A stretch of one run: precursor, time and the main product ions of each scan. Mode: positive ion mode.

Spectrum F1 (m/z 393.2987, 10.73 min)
116.9753 <5%>
149.0180 <6%>
167.0051 <11%>
174.9536 <8%>
184.0785 <7%>
189.0079 <6%>
201.0214 <9%>
206.1250 <7%>
216.1923 <11%>
236.8598 <8%>
254.1408 <6%>
258.0562 <7%>
261.1479 <7%>
276.9893 <6%>
281.1712 <6%>
321.1325 <7%>
348.1350 <5%>
350.2915 <8%>
353.2909 <8%>
354.2900 <6%>
359.1191 <5%>
359.1587 <9%>
367.1915 <5%>
368.2853 <8%>
368.7880 <7%>
369.2867 <8%>
371.2669 <8%>
375.2276 <10%>
378.1713 <6%>
379.3206 <8%>
380.2759 <10%>
389.2747 <6%>
391.1955 <13%>
391.2335 <5%>
391.2686 <7%>
393.2973 <100%>

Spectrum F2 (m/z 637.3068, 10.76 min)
131.0842 <5%>
133.1044 <4%>
141.0720 <4%>
147.1176 <3%>
151.0126 <4%>
167.1425 <4%>
177.1276 <3%>
184.0735 <7%>
199.1232 <4%>
209.0662 <4%>
239.0469 <8%>
271.1115 <4%>
300.8877 <4%>
305.2534 <4%>
327.1765 <6%>
334.1130 <5%>
337.0220 <18%>
337.1443 <4%>
393.0910 <12%>
413.0598 <5%>
423.0898 <4%>
469.1241 <9%>
469.4451 <4%>
474.2300 <4%>
478.3227 <4%>
505.6949 <5%>
525.1246 <3%>
525.1786 <15%>
526.2043 <8%>
581.2398 <30%>
582.2496 <21%>
588.3449 <4%>
593.9373 <4%>
635.1578 <5%>
635.3475 <5%>
637.3066 <100%>

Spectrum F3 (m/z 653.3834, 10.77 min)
80.9483 <6%>
89.0592 <6%>
153.0040 <5%>
169.0473 <6%>
173.1296 <6%>
184.0721 <12%>
185.0748 <6%>
228.9998 <6%>
232.9118 <5%>
234.1851 <5%>
236.8764 <6%>
247.1699 <5%>
249.1163 <5%>
269.1364 <7%>
271.1174 <5%>
310.1996 <6%>
311.1485 <8%>
337.1696 <5%>
364.2184 <8%>
370.2317 <6%>
396.1887 <7%>
412.2732 <6%>
417.2441 <6%>
434.9478 <6%>
442.1202 <6%>
468.3335 <7%>
478.3210 <5%>
502.2929 <5%>
502.7924 <7%>
552.9715 <6%>
564.1393 <6%>
582.2493 <8%>
591.3042 <5%>
638.3142 <9%>
650.4256 <17%>
653.3829 <100%>

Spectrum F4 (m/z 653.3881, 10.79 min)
83.0869 <7%>
86.1030 <12%>
126.9686 <9%>
134.9922 <6%>
165.0518 <8%>
171.0681 <10%>
173.1298 <7%>
179.0343 <8%>
184.9864 <6%>
209.0914 <7%>
214.0057 <7%>
240.0872 <8%>
248.1088 <6%>
260.0847 <9%>
271.1106 <8%>
284.2960 <11%>
294.1365 <8%>
313.1641 <7%>
313.2145 <6%>
331.1965 <7%>
350.1846 <6%>
353.1513 <7%>
367.2072 <6%>
387.2112 <8%>
397.2171 <7%>
398.7670 <8%>
406.7710 <7%>
535.2233 <6%>
560.3380 <10%>
569.4772 <6%>
597.4825 <7%>
608.3969 <6%>
650.4316 <9%>
650.9307 <19%>
651.4120 <7%>
653.3871 <100%>

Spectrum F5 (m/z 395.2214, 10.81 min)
81.0361 <8%>
116.9738 <9%>
123.0442 <12%>
125.0278 <8%>
131.0018 <13%>
152.9975 <8%>
156.9788 <21%>
158.9949 <16%>
170.9963 <18%>
172.9942 <9%>
173.0110 <12%>
174.9901 <10%>
177.0073 <13%>
189.0033 <13%>
201.0182 <12%>
257.1012 <10%>
309.1472 <11%>
311.1624 <23%>
313.1726 <27%>
329.1833 <27%>
331.1792 <29%>
347.1862 <12%>
348.1896 <20%>
349.1880 <61%>
351.1908 <22%>
353.2823 <17%>
355.2818 <10%>
365.1999 <10%>
367.2019 <55%>
369.1907 <11%>
370.1939 <9%>
373.2148 <11%>
388.1896 <12%>
390.2198 <9%>
393.2176 <16%>
393.2960 <100%>

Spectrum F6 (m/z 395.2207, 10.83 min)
145.0139 <10%>
158.9941 <16%>
161.0334 <9%>
167.0108 <9%>
170.9975 <21%>
173.0124 <18%>
175.0004 <11%>
177.0065 <18%>
181.0805 <8%>
184.9881 <9%>
191.0001 <10%>
191.0240 <14%>
191.0636 <8%>
199.0027 <11%>
205.0494 <13%>
309.1354 <8%>
311.1690 <10%>
313.1704 <35%>
329.1782 <15%>
331.1805 <25%>
333.1765 <17%>
347.1871 <42%>
348.1873 <8%>
349.1902 <41%>
350.1879 <8%>
353.2844 <29%>
354.2879 <10%>
365.2020 <12%>
367.1996 <100%>
368.1973 <16%>
369.1992 <27%>
372.2087 <19%>
373.2189 <14%>
374.2017 <21%>
379.3132 <13%>
393.3013 <100%>

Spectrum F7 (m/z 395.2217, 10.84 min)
116.9703 <6%>
143.0028 <14%>
160.9866 <5%>
171.0000 <8%>
173.0100 <10%>
174.9980 <8%>
177.0908 <13%>
178.1612 <6%>
184.0738 <7%>
189.0148 <6%>
198.9995 <6%>
200.0072 <6%>
205.1158 <7%>
260.2447 <6%>
311.1408 <6%>
313.1690 <6%>
315.1688 <6%>
323.1547 <7%>
328.1648 <6%>
329.1816 <8%>
331.1800 <11%>
332.1789 <8%>
335.1411 <6%>
335.1912 <6%>
337.2104 <7%>
349.1921 <18%>
354.1947 <12%>
355.2227 <8%>
365.1985 <7%>
367.2012 <22%>
372.2074 <8%>
374.1891 <7%>
375.3772 <6%>
390.2181 <6%>
393.2299 <8%>
393.2992 <100%>

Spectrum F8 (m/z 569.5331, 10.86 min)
77.0081 <5%>
80.9497 <5%>
95.0795 <5%>
117.0412 <4%>
121.0675 <4%>
123.0774 <5%>
125.0037 <5%>
189.0931 <5%>
200.0122 <4%>
209.0491 <5%>
211.0789 <4%>
222.0894 <4%>
236.0546 <6%>
253.2096 <5%>
281.1137 <6%>
295.1172 <4%>
295.1905 <5%>
295.2882 <6%>
308.9968 <4%>
311.8807 <6%>
331.2585 <5%>
337.1570 <4%>
338.1577 <5%>
341.1795 <4%>
368.7905 <6%>
414.9497 <4%>
439.7695 <5%>
440.3030 <4%>
449.3008 <5%>
478.3288 <9%>
530.2096 <4%>
538.5078 <5%>
566.3459 <18%>
567.2989 <6%>
567.3582 <4%>
569.5284 <100%>

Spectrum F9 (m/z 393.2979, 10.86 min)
83.0937 <9%>
116.9745 <7%>
123.0408 <6%>
137.0615 <5%>
137.1360 <6%>
158.9948 <6%>
174.9912 <6%>
183.1692 <8%>
184.0718 <6%>
184.9835 <7%>
185.0121 <7%>
203.0247 <8%>
222.1221 <7%>
223.1038 <6%>
234.8183 <8%>
257.9130 <7%>
261.1030 <6%>
263.1233 <8%>
276.1334 <6%>
297.1227 <6%>
304.1474 <6%>
309.1569 <5%>
319.2118 <5%>
331.1786 <8%>
331.2113 <5%>
333.1781 <5%>
347.1812 <15%>
349.1857 <10%>
350.2759 <5%>
359.2950 <11%>
367.1993 <22%>
368.7959 <5%>
373.2015 <6%>
380.2777 <5%>
391.2180 <6%>
393.2976 <100%>

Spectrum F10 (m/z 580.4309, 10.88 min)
81.0703 <4%>
86.0979 <7%>
87.1019 <4%>
104.1094 <32%>
123.0442 <4%>
125.0018 <22%>
127.9888 <3%>
139.0731 <5%>
154.9456 <4%>
180.9557 <3%>
181.0237 <4%>
184.0751 <100%>
185.0783 <10%>
197.0792 <7%>
215.9814 <3%>
224.0691 <4%>
230.0217 <5%>
230.1516 <4%>
251.1325 <5%>
256.0056 <4%>
259.1163 <4%>
297.1256 <3%>
298.3137 <4%>
319.2605 <4%>
361.2285 <4%>
384.2572 <4%>
397.3583 <14%>
417.2524 <6%>
429.3244 <4%>
478.3273 <6%>
519.1268 <5%>
532.9501 <4%>
538.7880 <5%>
544.0721 <5%>
561.5659 <5%>
580.4322 <98%>

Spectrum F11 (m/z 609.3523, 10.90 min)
83.0868 <11%>
96.0777 <17%>
123.0455 <15%>
130.0014 <17%>
133.0868 <12%>
147.1123 <13%>
172.9866 <15%>
179.0745 <14%>
181.0896 <12%>
184.0766 <29%>
188.0045 <12%>
190.8580 <12%>
192.0108 <17%>
195.1110 <14%>
198.8978 <12%>
211.0879 <12%>
263.1273 <13%>
268.1206 <12%>
271.1049 <17%>
272.1206 <15%>
277.0552 <13%>
286.0044 <11%>
287.1152 <13%>
295.1124 <13%>
315.1742 <12%>
351.1701 <12%>
359.1694 <12%>
361.1798 <13%>
400.7298 <15%>
409.1744 <14%>
409.3404 <12%>
519.3395 <15%>
578.9189 <12%>
607.3976 <13%>
607.4598 <21%>
609.3580 <100%>

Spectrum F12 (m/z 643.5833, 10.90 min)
95.0902 <63%>
96.0223 <59%>
121.0160 <45%>
125.0025 <39%>
153.0105 <48%>
155.0125 <67%>
182.0900 <41%>
185.0764 <44%>
213.1673 <44%>
223.1246 <61%>
233.1901 <45%>
242.9779 <54%>
246.0322 <40%>
251.1244 <60%>
258.0054 <61%>
264.2664 <52%>
269.1440 <80%>
277.1419 <43%>
285.1709 <49%>
289.1391 <49%>
311.1470 <55%>
335.1934 <46%>
388.2000 <41%>
392.3095 <100%>
399.1621 <41%>
436.7453 <41%>
439.2042 <54%>
445.0099 <48%>
474.7151 <49%>
474.7999 <49%>
475.6813 <45%>
522.2249 <56%>
548.6823 <49%>
584.2078 <45%>
613.2572 <43%>
630.6144 <67%>

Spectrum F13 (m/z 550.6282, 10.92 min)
86.0958 <5%>
115.9650 <5%>
193.0838 <7%>
205.1037 <6%>
206.0168 <5%>
206.9185 <5%>
223.0641 <8%>
241.0880 <5%>
245.0308 <5%>
247.9357 <12%>
250.9182 <7%>
259.8655 <7%>
263.0702 <5%>
265.1105 <5%>
275.9708 <5%>
293.1306 <6%>
295.1080 <5%>
305.1320 <5%>
341.1284 <5%>
357.7951 <5%>
367.1748 <5%>
371.0930 <8%>
391.2235 <5%>
411.2519 <5%>
424.9687 <5%>
491.2486 <5%>
504.3427 <5%>
510.2393 <5%>
512.2383 <5%>
515.1920 <6%>
517.4772 <5%>
528.4976 <5%>
536.9960 <8%>
538.4963 <5%>
548.3541 <7%>
550.6288 <100%>

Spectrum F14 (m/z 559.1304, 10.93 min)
75.0465 <4%>
93.0738 <3%>
117.0891 <4%>
123.0445 <4%>
140.9586 <3%>
149.1367 <5%>
159.0793 <3%>
164.9887 <4%>
182.0889 <4%>
184.0679 <6%>
213.0531 <4%>
213.1142 <5%>
217.0084 <4%>
224.0653 <3%>
225.0591 <4%>
226.0420 <4%>
248.9508 <3%>
257.1601 <4%>
267.1167 <4%>
269.0028 <5%>
287.1032 <4%>
288.0081 <3%>
300.0633 <6%>
343.1990 <3%>
345.2027 <4%>
373.1083 <8%>
374.0980 <3%>
379.2108 <6%>
454.2681 <4%>
469.3160 <5%>
476.3156 <4%>
502.3352 <4%>
503.3389 <4%>
512.1981 <4%>
522.2205 <4%>
559.1321 <100%>

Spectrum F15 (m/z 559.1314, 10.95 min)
85.0647 <1%>
113.0596 <2%>
123.0468 <1%>
154.9807 <2%>
162.8889 <1%>
178.0943 <2%>
181.0852 <1%>
187.9956 <1%>
192.1288 <2%>
209.0325 <2%>
223.0640 <2%>
224.0668 <5%>
225.0415 <2%>
225.0686 <2%>
227.0444 <3%>
239.1732 <2%>
242.1254 <2%>
259.2525 <2%>
283.0255 <2%>
290.1196 <1%>
299.0617 <2%>
300.0601 <2%>
321.2346 <1%>
371.1014 <2%>
372.1019 <3%>
373.1021 <7%>
375.1022 <2%>
387.1602 <1%>
419.2426 <3%>
471.3688 <1%>
503.3680 <1%>
506.1136 <1%>
556.2842 <2%>
557.2235 <1%>
557.2611 <1%>
559.1334 <100%>

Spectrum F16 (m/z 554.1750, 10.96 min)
85.1004 <4%>
133.0894 <6%>
135.0788 <4%>
139.0375 <5%>
182.0725 <5%>
207.0318 <10%>
223.0640 <33%>
224.0647 <10%>
225.0434 <8%>
226.0461 <7%>
227.0361 <5%>
229.9240 <4%>
248.9874 <13%>
250.9676 <8%>
265.0160 <7%>
266.0305 <6%>
266.9970 <8%>
281.0525 <11%>
282.0554 <6%>
283.0485 <7%>
285.0104 <27%>
297.0845 <5%>
298.3470 <9%>
299.0656 <15%>
300.0648 <14%>
355.0713 <34%>
371.1037 <100%>
372.0978 <21%>
373.1025 <19%>
529.4886 <7%>
537.5014 <8%>
540.4815 <5%>
550.6328 <18%>
551.2570 <4%>
551.6314 <38%>
552.6411 <13%>

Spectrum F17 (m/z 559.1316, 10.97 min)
81.0716 <4%>
118.0879 <6%>
135.1158 <4%>
166.9569 <5%>
168.9180 <4%>
176.9845 <3%>
181.0838 <3%>
182.0889 <4%>
183.0658 <5%>
191.9773 <4%>
193.0795 <5%>
210.0320 <4%>
225.0621 <6%>
225.1508 <4%>
227.0430 <7%>
266.0210 <4%>
269.1404 <4%>
295.8182 <4%>
301.0692 <4%>
333.0922 <4%>
346.1909 <5%>
357.0671 <4%>
359.1822 <4%>
372.0919 <5%>
417.2754 <3%>
420.2571 <4%>
427.2325 <6%>
448.1161 <4%>
459.3573 <4%>
478.3291 <3%>
497.2288 <4%>
499.3975 <4%>
504.3622 <5%>
544.3276 <4%>
557.2696 <4%>
559.1328 <100%>

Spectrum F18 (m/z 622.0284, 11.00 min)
125.9919 <2%>
167.9424 <1%>
189.0076 <2%>
212.9163 <2%>
227.9217 <2%>
228.9098 <2%>
229.9230 <3%>
245.9359 <2%>
247.9403 <2%>
248.9177 <2%>
248.9789 <2%>
269.9337 <4%>
270.9191 <1%>
274.9277 <2%>
287.9502 <2%>
289.9409 <3%>
290.9258 <3%>
311.9461 <2%>
329.9608 <3%>
331.9551 <3%>
333.9473 <2%>
336.9517 <1%>
339.1879 <2%>
349.9645 <2%>
351.9599 <2%>
354.9333 <2%>
371.9712 <1%>
393.9718 <6%>
411.9836 <2%>
413.9705 <2%>
415.9755 <3%>
455.9894 <3%>
477.9904 <3%>
540.0092 <11%>
558.0100 <3%>
622.0288 <100%>

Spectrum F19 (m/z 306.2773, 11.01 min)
82.9442 <24%>
97.0659 <39%>
121.0141 <25%>
156.0061 <29%>
179.0528 <13%>
181.0863 <23%>
191.0668 <7%>
193.0769 <26%>
209.1086 <24%>
223.8727 <18%>
244.0995 <14%>
249.1579 <19%>
263.0542 <15%>
282.1262 <18%>
300.8592 <10%>
304.2990 <100%>

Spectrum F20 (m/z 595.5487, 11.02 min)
75.0261 <4%>
95.0878 <4%>
97.0697 <5%>
97.1015 <4%>
109.0997 <6%>
142.9753 <4%>
147.0801 <5%>
160.0649 <4%>
163.0921 <6%>
185.0150 <4%>
207.1452 <4%>
232.9930 <5%>
241.0742 <4%>
241.1027 <4%>
249.1110 <5%>
257.1018 <5%>
258.0492 <4%>
265.1065 <5%>
296.2812 <4%>
297.1412 <4%>
310.3116 <7%>
311.3155 <8%>
312.3235 <5%>
323.1478 <4%>
327.1466 <5%>
331.2971 <4%>
337.1226 <4%>
355.0796 <4%>
355.2011 <7%>
361.2289 <6%>
391.2692 <4%>
457.2961 <4%>
505.3557 <5%>
577.5482 <12%>
593.5948 <9%>
595.5480 <100%>

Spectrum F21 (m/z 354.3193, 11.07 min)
75.0278 <7%>
77.0073 <32%>
79.0238 <5%>
80.9492 <4%>
87.0268 <3%>
89.0419 <4%>
95.0181 <12%>
105.0766 <4%>
111.1179 <11%>
117.0765 <13%>
129.0761 <9%>
131.0885 <13%>
140.0683 <4%>
141.1056 <3%>
145.1030 <5%>
148.0799 <5%>
163.1147 <6%>
172.1016 <4%>
183.9739 <3%>
184.0774 <8%>
199.8756 <3%>
228.9205 <4%>
230.1530 <4%>
231.2152 <3%>
256.2715 <4%>
264.2712 <6%>
266.9041 <5%>
295.2824 <9%>
313.2935 <51%>
314.2959 <11%>
331.2498 <3%>
331.3041 <100%>
332.3069 <32%>
333.3084 <8%>
349.3182 <10%>
354.3193 <52%>

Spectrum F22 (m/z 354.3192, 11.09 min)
75.0265 <9%>
77.0067 <32%>
79.0210 <4%>
83.0870 <8%>
85.0488 <6%>
89.0439 <10%>
93.0380 <8%>
95.0166 <10%>
95.0853 <7%>
97.1030 <10%>
99.0638 <16%>
100.0663 <5%>
103.0581 <9%>
107.0469 <5%>
108.0571 <4%>
111.1160 <7%>
112.0646 <4%>
114.0752 <6%>
115.0590 <9%>
117.0742 <16%>
127.0944 <6%>
129.0762 <7%>
131.0904 <16%>
135.0847 <7%>
146.1154 <4%>
147.0849 <10%>
149.1041 <7%>
189.1707 <4%>
251.1246 <4%>
253.1041 <4%>
261.0266 <4%>
313.2972 <28%>
331.3046 <100%>
332.3049 <23%>
349.3156 <15%>
354.3189 <61%>

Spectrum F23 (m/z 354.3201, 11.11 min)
75.0281 <9%>
77.0062 <18%>
79.0216 <4%>
89.0436 <5%>
95.0185 <5%>
99.0663 <4%>
101.0433 <3%>
103.0568 <4%>
111.0625 <5%>
113.0776 <5%>
114.0612 <4%>
121.0683 <5%>
129.0724 <4%>
131.0884 <11%>
147.0860 <8%>
149.1011 <4%>
164.1501 <3%>
168.0777 <4%>
184.0738 <13%>
225.0700 <4%>
241.1425 <4%>
264.2690 <9%>
273.1492 <4%>
295.2839 <7%>
303.2654 <4%>
311.3141 <5%>
313.2914 <18%>
314.2939 <6%>
331.3031 <100%>
332.3038 <31%>
333.3048 <5%>
334.3129 <3%>
349.3135 <10%>
350.3194 <4%>
352.3649 <6%>
354.3199 <46%>

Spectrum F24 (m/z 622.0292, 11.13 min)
79.0542 <2%>
97.0664 <2%>
111.1162 <2%>
114.0930 <2%>
125.0965 <2%>
128.1091 <2%>
139.1127 <2%>
167.9411 <2%>
170.1553 <3%>
184.1709 <2%>
195.0711 <2%>
198.1865 <2%>
204.9696 <2%>
206.9754 <2%>
226.9144 <2%>
227.9332 <3%>
245.9360 <3%>
247.9314 <4%>
274.9369 <3%>
275.2750 <3%>
287.9467 <2%>
293.2853 <9%>
294.2986 <3%>
310.3116 <65%>
311.3172 <16%>
331.9539 <3%>
393.9720 <5%>
415.9776 <3%>
455.9824 <2%>
477.9939 <4%>
540.0065 <8%>
541.0268 <2%>
558.0182 <3%>
619.4383 <2%>
620.4116 <2%>
622.0296 <100%>

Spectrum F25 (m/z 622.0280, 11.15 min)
125.9924 <2%>
164.9585 <1%>
203.9688 <2%>
206.9711 <1%>
210.9171 <2%>
225.9312 <4%>
227.9224 <3%>
228.9082 <1%>
229.9211 <2%>
244.9272 <2%>
245.9374 <2%>
248.9147 <2%>
252.9338 <1%>
254.9309 <1%>
268.9871 <2%>
274.9281 <1%>
287.9385 <1%>
289.9450 <2%>
290.9240 <5%>
291.2450 <1%>
291.9355 <1%>
293.2811 <2%>
307.2440 <1%>
310.3141 <12%>
311.3145 <5%>
331.9521 <2%>
393.9727 <2%>
413.9810 <2%>
417.2597 <1%>
455.9828 <2%>
477.9881 <4%>
494.0075 <1%>
540.0051 <11%>
541.0171 <1%>
558.0156 <3%>
622.0294 <100%>

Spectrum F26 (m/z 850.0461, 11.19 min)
170.9646 <8%>
172.9843 <7%>
175.9868 <6%>
184.0746 <31%>
207.0410 <6%>
208.9279 <8%>
217.0011 <6%>
222.9646 <7%>
225.9349 <6%>
227.9560 <7%>
228.9084 <9%>
233.9765 <6%>
245.9299 <7%>
247.1871 <6%>
255.1206 <7%>
317.9377 <11%>
333.2955 <6%>
357.9564 <7%>
382.2036 <7%>
411.9464 <7%>
419.1702 <7%>
436.9572 <7%>
438.2412 <10%>
502.3370 <9%>
614.0099 <8%>
649.0384 <8%>
675.9907 <18%>
678.9911 <6%>
707.9875 <8%>
807.9980 <100%>
808.9990 <21%>
809.0153 <18%>
848.3843 <7%>
848.4418 <10%>
848.5226 <11%>
850.0530 <19%>

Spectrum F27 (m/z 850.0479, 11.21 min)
84.9842 <6%>
95.0860 <5%>
96.0912 <5%>
97.0682 <7%>
98.1050 <4%>
122.1053 <6%>
176.9710 <6%>
177.0130 <5%>
184.0757 <28%>
225.9326 <5%>
246.9211 <9%>
253.1513 <7%>
271.1279 <5%>
278.0297 <6%>
330.0638 <6%>
335.1806 <5%>
355.0642 <7%>
395.9786 <5%>
457.2585 <5%>
478.3333 <9%>
491.7076 <5%>
502.3409 <6%>
563.9604 <7%>
604.4032 <5%>
645.9253 <8%>
726.5818 <8%>
760.7192 <5%>
787.6989 <5%>
792.4850 <5%>
807.9990 <100%>
808.1058 <6%>
809.0109 <17%>
846.5270 <8%>
846.6254 <6%>
847.5521 <5%>
850.0507 <14%>

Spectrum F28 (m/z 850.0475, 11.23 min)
123.0456 <7%>
125.0022 <6%>
131.0792 <7%>
146.9809 <10%>
155.9828 <7%>
165.0548 <6%>
175.0016 <6%>
183.0994 <7%>
184.0727 <41%>
225.0459 <7%>
242.8974 <7%>
252.1466 <7%>
253.0802 <6%>
319.9395 <7%>
344.9437 <6%>
391.3372 <6%>
410.0262 <6%>
431.9482 <9%>
473.2455 <6%>
478.3310 <8%>
502.3316 <6%>
523.9519 <6%>
568.7534 <6%>
663.4827 <6%>
675.9761 <6%>
682.9001 <6%>
690.4722 <7%>
694.0030 <6%>
717.3027 <7%>
788.5206 <9%>
792.4935 <8%>
807.9979 <100%>
808.9791 <12%>
809.0142 <17%>
809.9991 <7%>
846.5519 <8%>

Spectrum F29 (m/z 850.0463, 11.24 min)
98.0696 <7%>
125.0033 <15%>
184.0740 <37%>
185.0801 <17%>
185.9541 <6%>
207.0137 <7%>
227.9276 <11%>
228.9201 <9%>
231.9697 <7%>
243.0696 <9%>
275.9641 <8%>
276.9831 <8%>
277.9622 <7%>
279.1620 <7%>
319.9388 <7%>
328.9690 <10%>
340.9078 <7%>
358.2484 <7%>
359.9471 <14%>
397.2109 <6%>
454.7241 <11%>
465.2465 <8%>
559.3242 <6%>
664.2918 <9%>
675.9792 <6%>
800.8878 <7%>
806.3701 <6%>
808.0018 <100%>
808.9389 <7%>
808.9973 <10%>
810.0037 <8%>
825.4938 <8%>
846.5219 <7%>
846.6220 <9%>
848.4734 <6%>
850.0541 <29%>

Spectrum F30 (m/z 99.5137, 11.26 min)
79.0002 <50%>
83.9986 <15%>
87.0033 <17%>
88.0070 <83%>
89.0025 <37%>
97.0116 <100%>
98.0081 <40%>

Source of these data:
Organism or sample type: Mus musculus
Instrument: maXis 4G
Study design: Plasma from portal vein and peripheral blood of germ-free and specific-pathogen-free mice was profiled to see how the gut microbiota shapes circulating metabolites such as bile acids. Each sample was run undiluted and at 10x dilution.
Preparation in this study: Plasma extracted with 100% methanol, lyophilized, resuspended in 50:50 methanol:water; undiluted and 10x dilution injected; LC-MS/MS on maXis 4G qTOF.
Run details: dose: 10x dilution; extract: methanol; setting: germ-free; material: peripheral blood plasma
Project: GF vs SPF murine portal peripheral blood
